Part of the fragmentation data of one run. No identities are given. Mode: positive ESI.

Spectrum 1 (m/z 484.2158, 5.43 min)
mass_to_charge: [109.064,173.095,177.090,189.091,269.116,283.131,299.126,311.127,319.145,325.142,329.136,343.116,343.155,357.170,361.126,371.109,371.150,385.168,389.120,389.163,403.180,417.154,421.147,431.172,449.137,449.190,467.142,467.200]
h: [3537,3401,3454,3259,3391,3598,3169,3174,4687,3813,3403,3166,3733,3242,3264,3239,5331,3859,3645,4841,5039,3230,3574,8559,8730,9999,3125,5063]

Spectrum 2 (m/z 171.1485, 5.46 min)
mass_to_charge: [83.085,89.071,171.148]
h: [1075,7060,9999]

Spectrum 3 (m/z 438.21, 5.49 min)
mass_to_charge: [159.080,187.111,189.091,215.106,227.105,269.116,269.153,297.147,311.162,313.141,315.121,315.158,325.142,329.136,339.158,343.116,343.153,357.131,357.168,361.126,367.152,375.138,375.182,385.164,403.135,403.175,421.147,421.187]
h: [2023,2132,2164,2383,2230,2237,2026,2106,2234,2109,3195,2632,2827,2783,2614,2688,3191,2939,4946,2220,2051,4460,3376,5444,8295,9999,6967,5405]

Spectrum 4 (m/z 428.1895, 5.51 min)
mass_to_charge: [109.064,189.090,191.070,215.105,227.106,231.101,245.116,259.132,269.116,273.111,287.126,301.142,305.137,315.121,319.115,319.152,329.137,333.131,347.148,351.142,361.127,365.159,375.140,375.180,379.138,393.152,393.191,411.165]
h: [1700,2016,1658,1661,2768,2376,2427,2193,1675,1819,3134,1905,2627,2993,1731,2326,2250,4270,4287,1810,1896,3650,4018,1753,2296,9999,2116,3791]

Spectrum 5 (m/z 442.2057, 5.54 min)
mass_to_charge: [123.080,161.095,227.106,229.122,231.101,245.116,287.126,301.105,301.141,305.137,315.121,329.137,333.132,343.154,347.111,347.148,361.125,361.163,371.147,375.145,379.131,379.173,389.158,393.157,407.129,407.173,425.138,425.188]
h: [1838,1941,2402,2104,2037,1847,2169,2063,2014,1931,2147,2595,2629,2121,2373,3432,1933,4235,2215,2866,2242,2210,6596,2597,4560,9999,2710,3559]

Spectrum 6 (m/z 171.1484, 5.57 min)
mass_to_charge: [83.085,89.071,171.148]
h: [1070,6913,9999]

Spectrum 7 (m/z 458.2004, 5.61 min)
mass_to_charge: [87.044,99.044,103.039,117.054,139.075,151.075,161.096,175.075,181.086,189.090,203.105,215.106,229.121,231.101,259.132,271.131,289.106,303.121,317.137,345.132,363.143,377.158,391.135,395.168,405.150,409.147,423.164,441.172]
h: [5195,8212,9999,8232,2359,2394,2274,2524,2213,2527,2280,2671,2334,2363,2479,2239,2378,2417,3169,3486,4043,4099,4243,3020,5756,2749,8857,2820]

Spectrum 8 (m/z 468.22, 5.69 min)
mass_to_charge: [109.065,257.116,271.132,283.132,285.148,299.127,309.147,313.141,327.121,327.158,337.143,341.138,345.132,355.154,359.147,369.169,373.166,387.138,387.183,391.136,405.147,405.192,415.133,415.179,433.145,433.196,451.148,451.203]
h: [3410,3562,3672,3506,3491,3928,3693,4187,3474,4389,3557,4333,3950,4946,4504,3872,5156,5517,5371,3591,6450,3388,3398,7446,9999,9306,8022,3733]

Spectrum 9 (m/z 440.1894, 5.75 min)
mass_to_charge: [161.096,163.075,173.095,241.122,257.116,271.132,285.111,285.146,299.127,303.121,313.142,317.137,327.122,327.158,331.152,341.138,345.132,359.146,359.185,363.142,373.126,377.158,387.135,387.186,391.134,405.148,405.192,423.160]
h: [2052,2008,2326,2297,1991,1896,2243,2142,2428,1961,2451,2229,3174,2431,2593,1946,4072,3308,2595,2539,2081,4941,4416,3886,2423,9999,4521,6679]

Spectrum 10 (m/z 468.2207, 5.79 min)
mass_to_charge: [109.065,135.080,165.090,175.075,177.091,215.106,295.131,299.126,309.147,313.142,327.121,327.158,345.169,355.153,369.169,373.126,373.167,387.135,387.185,401.163,405.146,405.199,415.176,419.124,433.133,433.194,451.147,451.214]
h: [4211,4116,3244,2942,3149,3098,2966,3142,3098,2964,3567,3828,3845,4189,3506,3186,4917,3999,6298,4150,4416,3530,7323,3425,7695,9999,7821,3659]

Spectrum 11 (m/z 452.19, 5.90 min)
mass_to_charge: [215.106,269.116,283.132,297.147,311.162,315.120,325.142,325.180,329.137,329.174,339.123,339.158,343.153,357.131,357.169,371.147,371.185,375.140,385.126,389.155,399.134,399.185,403.133,417.146,417.192,435.155,435.205,452.195]
h: [2422,2500,2903,2710,2729,2517,2820,2375,2973,2978,2912,2851,2776,2998,2702,3960,3796,3147,2668,7123,4235,5371,3091,9999,6161,7934,3945,2408]

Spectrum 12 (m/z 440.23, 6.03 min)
mass_to_charge: [161.096,201.090,253.121,257.116,285.109,285.147,299.126,313.142,317.137,327.122,327.158,331.152,341.174,345.132,345.168,359.146,359.184,363.142,373.124,373.164,377.157,387.135,387.184,391.133,405.146,405.191,423.158,423.206]
h: [2066,2114,1961,2029,2372,2610,3232,3249,2700,2138,2230,2800,2561,4267,2534,4094,2419,3486,2469,1898,5517,3562,5375,3318,9999,6352,6528,2223]

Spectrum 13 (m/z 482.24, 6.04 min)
mass_to_charge: [121.065,123.080,161.096,189.090,227.106,253.122,297.147,299.127,313.143,323.126,341.138,345.133,359.148,369.170,373.127,383.189,387.141,401.148,401.202,415.132,419.165,429.152,429.199,433.146,447.154,447.206,447.347,465.170]
h: [3403,3789,3305,3095,3818,4065,4128,3720,3447,3835,5380,3137,3811,3686,3115,4282,6713,4084,5151,5263,6650,5400,4680,5336,9984,6825,3066,9999]

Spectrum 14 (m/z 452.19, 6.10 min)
mass_to_charge: [177.090,213.127,241.121,267.137,269.116,283.131,297.146,311.125,311.162,329.136,339.157,343.153,353.173,357.130,357.169,371.142,371.187,375.142,389.152,389.200,399.139,399.180,403.133,417.150,417.198,435.155,435.206,452.189]
h: [2844,2788,3032,2785,3235,2971,3039,3012,3571,2851,2866,3664,3364,4587,3335,3755,4397,3215,4299,3764,3066,6279,4101,8236,9999,9550,4316,3776]

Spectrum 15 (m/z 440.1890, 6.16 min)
mass_to_charge: [241.121,257.116,271.132,283.132,299.131,299.156,313.141,317.137,327.157,331.116,341.174,345.131,345.169,359.146,359.183,363.140,373.125,373.164,377.155,377.195,387.134,387.185,391.132,405.145,405.191,423.157,423.206,440.185]
h: [2627,3291,2729,2531,3095,3025,2473,3481,3393,2854,2925,5493,3352,4392,3181,3506,2517,2610,6396,2597,3432,5004,4248,9999,6923,6957,2937,2510]

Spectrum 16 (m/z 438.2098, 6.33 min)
mass_to_charge: [187.111,201.090,211.111,231.101,255.137,269.151,283.131,287.126,297.146,315.127,315.153,325.142,329.136,329.174,339.157,343.116,343.153,357.168,361.127,361.165,371.148,375.137,375.182,385.163,403.134,403.175,421.142,421.190]
h: [1424,1568,1606,1490,1538,1385,1811,1412,2026,1992,2252,2290,1734,1492,1732,1921,3291,3452,1835,2085,2585,2663,3274,4995,2099,9999,2881,6948]

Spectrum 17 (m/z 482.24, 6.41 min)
mass_to_charge: [109.064,125.059,135.080,159.080,161.096,163.075,189.090,205.085,215.105,245.115,257.115,313.142,327.158,341.137,359.147,369.130,369.171,387.136,387.186,401.201,411.179,415.135,419.164,429.196,433.143,447.153,447.218,465.166]
h: [4348,3242,3159,3003,3208,3296,2932,2961,3615,3125,3032,3122,3308,3047,2949,3103,3774,5878,3847,5082,3652,2959,4572,5478,4270,9999,3791,7861]

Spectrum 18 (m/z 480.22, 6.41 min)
mass_to_charge: [123.080,125.059,135.080,161.096,163.075,165.090,173.096,175.074,189.090,253.121,267.136,295.131,311.126,321.147,325.142,339.158,353.173,367.152,385.164,399.179,403.176,413.157,417.193,427.169,427.215,445.182,445.227,463.200]
h: [4084,3252,3818,3842,3298,4128,3479,3178,4499,3242,3137,3215,3984,3379,4201,3798,3332,3940,6479,5712,3327,4345,5146,5693,3925,7065,4543,9999]

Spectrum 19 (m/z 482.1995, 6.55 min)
mass_to_charge: [123.080,135.080,151.075,161.096,173.096,175.111,177.090,189.090,245.116,255.136,313.141,327.158,329.137,341.137,369.167,387.140,387.181,401.150,401.196,415.135,415.175,419.162,429.149,429.195,447.157,447.210,465.162,465.214]
h: [3952,3991,3784,4221,4455,3857,4253,3737,3947,3657,3730,3745,3811,3557,3806,6659,3762,5248,3776,4333,3886,4743,3674,5043,7128,9999,5629,4057]

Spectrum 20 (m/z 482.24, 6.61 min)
mass_to_charge: [109.064,123.080,125.059,135.080,137.059,151.075,175.111,177.090,203.106,267.136,299.126,313.141,341.137,359.147,369.169,373.162,387.137,387.180,401.155,401.200,411.178,415.129,419.163,429.193,433.147,447.147,447.211,465.169]
h: [4162,3930,3847,4052,3313,3288,3401,3506,3615,3276,3603,4548,3642,4340,4365,4577,5458,4287,4094,5537,3698,4926,5942,5590,4289,8241,9999,6948]

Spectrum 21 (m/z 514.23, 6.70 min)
mass_to_charge: [95.049,99.044,109.064,111.044,113.059,123.080,133.101,135.080,147.080,149.096,151.075,161.095,163.075,165.091,167.070,175.074,177.090,181.085,189.090,193.085,205.086,217.121,219.100,229.121,327.120,369.132,419.170,479.182]
h: [8257,7109,9231,4296,6099,7773,7328,4393,7651,4454,9322,7548,8354,7270,9747,6651,7161,7870,7722,8599,7470,6838,6870,4296,4277,6903,9360,9999]

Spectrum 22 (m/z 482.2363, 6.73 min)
mass_to_charge: [109.064,123.080,133.101,135.080,165.090,167.069,173.095,177.090,201.127,203.106,217.122,271.132,313.141,327.158,341.137,373.163,387.136,387.183,401.200,415.173,419.160,419.207,429.192,433.146,447.157,447.210,465.164,465.214]
h: [3176,3210,3071,3230,4033,3156,3154,4516,3325,3095,3383,4509,3110,3672,3791,3166,4638,5278,5961,3825,4631,4238,8163,4111,6723,9999,6132,3713]

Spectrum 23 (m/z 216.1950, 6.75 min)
mass_to_charge: [79.054,81.070,83.049,83.085,85.065,85.101,86.060,93.070,95.085,97.064,97.101,100.075,107.085,109.101,111.080,114.091,115.075,121.101,123.116,125.096,135.116,139.111,139.147,163.147,181.158,198.184,199.168,216.195]
h: [488,2878,345,4365,448,370,359,1405,1904,1504,3715,704,3152,976,1686,643,383,2336,842,1642,937,695,370,9999,4834,2433,434,1102]

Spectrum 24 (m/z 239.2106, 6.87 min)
mass_to_charge: [75.055,83.085,157.133,239.211]
h: [1041,119,1618,9999]

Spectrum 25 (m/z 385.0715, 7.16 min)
mass_to_charge: [288.124,289.132,303.148,385.072]
h: [455,7231,1081,9999]

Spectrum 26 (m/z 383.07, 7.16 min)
mass_to_charge: [288.124,289.132,303.147,383.074]
h: [492,7338,1263,9999]

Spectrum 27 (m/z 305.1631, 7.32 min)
mass_to_charge: [262.109,275.116,288.135,289.132,290.140,305.163]
h: [67,1118,54,94,1034,9999]

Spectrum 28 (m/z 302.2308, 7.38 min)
mass_to_charge: [75.044,81.070,83.085,93.070,95.085,97.064,97.101,107.085,109.101,111.080,119.085,121.101,133.101,135.116,147.116,151.148,175.147,177.163,193.158,195.173,210.184,211.168,212.199,228.195,229.179,230.210,285.204,302.232]
h: [640,2341,2390,724,4702,652,1839,633,3510,1052,1145,754,1400,666,803,944,6738,910,4279,807,6689,1864,1361,9999,785,815,4987,1964]

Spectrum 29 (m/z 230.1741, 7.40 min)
mass_to_charge: [81.070,93.069,95.085,97.064,107.085,135.116,152.143,153.127,163.111,170.153,180.137,198.148]
h: [352,516,425,521,665,3125,1664,2005,615,629,649,9999]

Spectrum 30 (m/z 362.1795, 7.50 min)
mass_to_charge: [111.044,155.070,173.080,217.106,345.153]
h: [626,4921,4145,2291,9999]

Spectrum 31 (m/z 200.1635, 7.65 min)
mass_to_charge: [79.054,81.070,83.085,85.065,91.054,93.070,95.085,97.064,99.080,105.069,107.085,119.085,121.101,123.116,128.950,135.116,137.132,147.116,165.127,183.137,200.164]
h: [666,9999,669,5571,989,476,9433,942,1175,1511,637,1494,1385,1918,319,333,892,6581,4763,2282,936]

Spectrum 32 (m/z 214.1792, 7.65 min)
mass_to_charge: [79.054,81.070,83.086,84.081,91.054,93.069,95.048,95.085,97.064,99.080,105.069,107.085,114.090,119.085,121.101,123.116,135.116,137.131,141.000,147.116,151.147,158.027,162.127,164.143,165.126,182.153,197.153,214.179]
h: [626,3137,242,206,1012,290,140,1584,186,438,1451,234,139,1293,810,857,145,193,628,2549,134,204,249,544,1235,2398,1369,9999]

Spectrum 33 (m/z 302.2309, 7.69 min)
mass_to_charge: [81.070,83.085,93.070,95.085,97.064,97.101,107.085,109.101,111.080,119.085,121.101,133.101,137.096,147.116,149.132,175.147,193.158,195.173,210.184,211.169,212.200,228.195,230.211,242.117,249.147,285.205,287.009,302.232]
h: [2312,2112,693,5580,606,1725,625,4094,732,781,627,1335,537,604,508,6430,3418,558,5327,1689,1640,9999,435,1431,422,5102,685,1495]

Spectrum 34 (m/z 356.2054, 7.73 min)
mass_to_charge: [83.049,119.085,163.075,177.091,177.163,187.147,189.163,205.158,207.101,215.142,217.158,221.117,233.153,243.137,247.168,261.147,265.179,271.132,275.163,277.178,279.157,289.143,293.173,303.158,307.152,321.168,339.179,356.209]
h: [6694,508,554,564,1741,6108,723,2575,556,2081,510,710,2088,1037,1368,2429,9999,563,542,749,771,788,3098,1149,3776,1730,5297,1009]

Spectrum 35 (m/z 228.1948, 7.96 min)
mass_to_charge: [79.054,81.070,83.085,85.065,91.054,93.070,95.085,97.064,97.101,105.069,107.085,109.101,111.080,111.116,119.085,121.101,123.080,123.116,133.101,135.116,137.096,147.116,149.132,151.148,175.147,193.158,211.169,228.195]
h: [480,3962,3833,552,597,1484,9999,989,2971,593,777,6620,1080,486,1896,599,543,817,2248,682,951,1229,817,1260,6952,3217,942,1280]

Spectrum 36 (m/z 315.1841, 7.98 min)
mass_to_charge: [91.054,106.065,166.077,181.100,198.127,223.122,315.184]
h: [4624,925,179,1247,328,140,9999]

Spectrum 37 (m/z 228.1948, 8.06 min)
mass_to_charge: [79.054,81.070,83.085,85.064,91.054,93.069,95.085,97.064,97.101,105.069,107.085,109.101,111.080,111.116,119.085,121.101,123.080,123.116,133.101,135.116,137.095,147.116,149.132,151.147,175.147,193.158,211.168,228.195]
h: [542,4199,3469,603,577,1261,9999,922,2873,795,753,6948,1129,427,1894,682,536,785,2444,707,964,1390,850,1263,7851,3203,1181,1472]

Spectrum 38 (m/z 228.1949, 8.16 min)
mass_to_charge: [79.054,81.070,83.085,85.064,91.054,93.069,95.085,97.064,97.101,105.069,107.085,109.101,111.080,111.116,119.085,121.101,123.080,123.116,133.101,135.116,137.095,147.116,149.132,151.147,175.147,193.158,211.168,228.195]
h: [465,3945,3640,580,561,1229,9999,852,2810,764,790,6459,1105,516,1920,659,515,851,2334,666,892,1371,773,1163,7538,3142,930,1495]

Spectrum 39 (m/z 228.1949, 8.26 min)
mass_to_charge: [79.054,81.070,83.085,85.065,91.054,93.069,95.085,97.064,97.101,105.069,107.085,109.101,111.080,111.116,119.085,121.101,123.080,123.116,133.101,135.116,137.095,147.116,149.132,151.147,175.147,193.158,211.168,228.195]
h: [566,3816,3491,568,568,1193,9999,917,2741,798,781,6616,1180,565,1885,611,539,880,2319,731,929,1407,707,1387,7646,3242,1016,1517]

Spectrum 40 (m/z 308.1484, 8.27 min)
mass_to_charge: [116.052,137.041,172.115,204.087,308.148]
h: [3984,174,3115,217,9999]

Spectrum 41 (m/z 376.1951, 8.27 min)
mass_to_charge: [83.049,101.059,111.044,129.054,155.070,169.085,173.080,187.096,213.111,231.122,359.169]
h: [411,466,1968,878,2116,721,8344,537,846,690,9999]

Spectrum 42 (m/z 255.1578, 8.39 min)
mass_to_charge: [95.085,109.101,111.080,125.096,135.080,137.095,139.075,149.132,151.147,167.142,191.142,193.158,195.137,255.158]
h: [467,1649,316,399,356,554,1138,1169,1067,784,392,328,9999,992]

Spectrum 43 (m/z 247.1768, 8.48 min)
mass_to_charge: [81.070,131.086,187.075,187.111,187.148,191.106,201.126,205.242,229.085,229.122,247.177]
h: [658,473,638,1761,575,461,770,453,674,949,9999]

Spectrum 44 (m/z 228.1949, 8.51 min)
mass_to_charge: [79.054,81.070,83.085,84.080,91.054,93.070,95.085,97.064,97.101,99.080,105.070,107.085,109.101,111.080,119.085,121.101,133.101,135.116,137.132,149.132,161.132,175.148,178.158,179.142,193.158,196.169,211.168,228.195]
h: [520,2715,869,226,600,674,3623,514,375,214,669,387,964,360,1323,298,1346,556,233,243,2044,417,468,662,212,2539,1308,9999]

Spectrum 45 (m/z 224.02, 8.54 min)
mass_to_charge: [90.947,113.963,131.974,136.021,141.958,148.021,148.976,155.974,159.969,162.037,166.985,167.993,177.956,179.993,181.001,182.008,182.984,190.031,191.039,200.971,224.019]
h: [176,1059,359,87,1326,1113,61,255,1241,1030,1044,1998,84,105,443,1359,95,232,214,184,9999]

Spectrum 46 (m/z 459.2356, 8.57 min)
mass_to_charge: [93.069,107.085,123.080,133.101,135.080,147.080,159.080,159.116,161.095,173.095,175.075,187.111,189.090,201.126,225.127,227.105,241.122,307.167,335.198,345.184,363.194,373.178,381.204,391.189,409.198,423.214,441.226,459.239]
h: [1307,2917,2583,2131,2477,2322,1260,2027,1313,2583,1271,4387,2512,2110,3589,2147,1299,1269,2080,3444,4057,2435,3938,3315,2800,3269,9999,5170]

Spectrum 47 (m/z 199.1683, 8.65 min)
mass_to_charge: [79.054,81.070,83.085,85.065,91.054,93.070,95.085,97.101,99.080,100.075,102.091,106.991,107.085,109.100,111.080,121.101,123.116,125.002,135.116,137.132,158.002,158.153,163.147,176.011,199.167]
h: [633,5864,1196,902,409,1369,1770,508,826,1015,214,679,3012,562,186,2097,2121,1113,508,198,398,1343,2824,398,9999]

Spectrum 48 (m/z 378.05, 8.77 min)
mass_to_charge: [208.072,226.969,254.964,268.980,286.990,301.006,329.000]
h: [404,354,390,1423,9999,663,1760]

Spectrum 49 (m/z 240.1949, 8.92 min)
mass_to_charge: [79.054,81.070,83.085,93.070,95.085,97.064,97.101,105.069,107.085,109.101,111.080,119.085,121.101,123.116,131.085,133.101,135.116,145.101,147.116,151.148,175.147,177.163,187.147,193.158,211.168,222.184,223.168,240.195]
h: [1305,5825,1747,2391,9999,925,1299,731,2367,4047,871,765,2651,649,615,835,2585,701,563,963,2400,655,1570,1175,648,1051,2226,3842]

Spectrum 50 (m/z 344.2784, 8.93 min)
mass_to_charge: [81.070,83.085,95.085,97.064,97.101,99.080,109.101,119.085,121.101,133.100,135.116,175.148,177.163,193.158,195.173,210.185,212.200,213.184,228.195,230.210,327.252,344.277]
h: [1022,700,1144,308,918,353,653,301,736,327,604,1532,3017,732,2419,3095,2025,1445,771,9999,339,670]

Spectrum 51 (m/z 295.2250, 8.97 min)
mass_to_charge: [79.054,81.070,83.085,91.054,93.069,95.049,95.085,97.065,97.101,107.085,109.101,119.085,121.101,123.116,125.059,133.101,135.116,147.117,151.075,161.132,163.147,172.141,181.158,217.194,259.204,263.109,277.215,295.225]
h: [1725,3606,2517,1214,1988,1066,3044,1252,1496,1744,1247,1893,3230,884,845,2175,1359,1760,1240,870,2077,1671,1020,1203,904,927,1811,9999]

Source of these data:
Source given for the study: environmental samples
MS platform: Q Exactive
Sample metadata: material: soil dissolved organic matter; extract: solid phase extraction (PPL), methanol; setting: Amazon rain-forest soil; method: C18 reverse phase, positive mode, Q Exactive
Dataset: Soil DOM
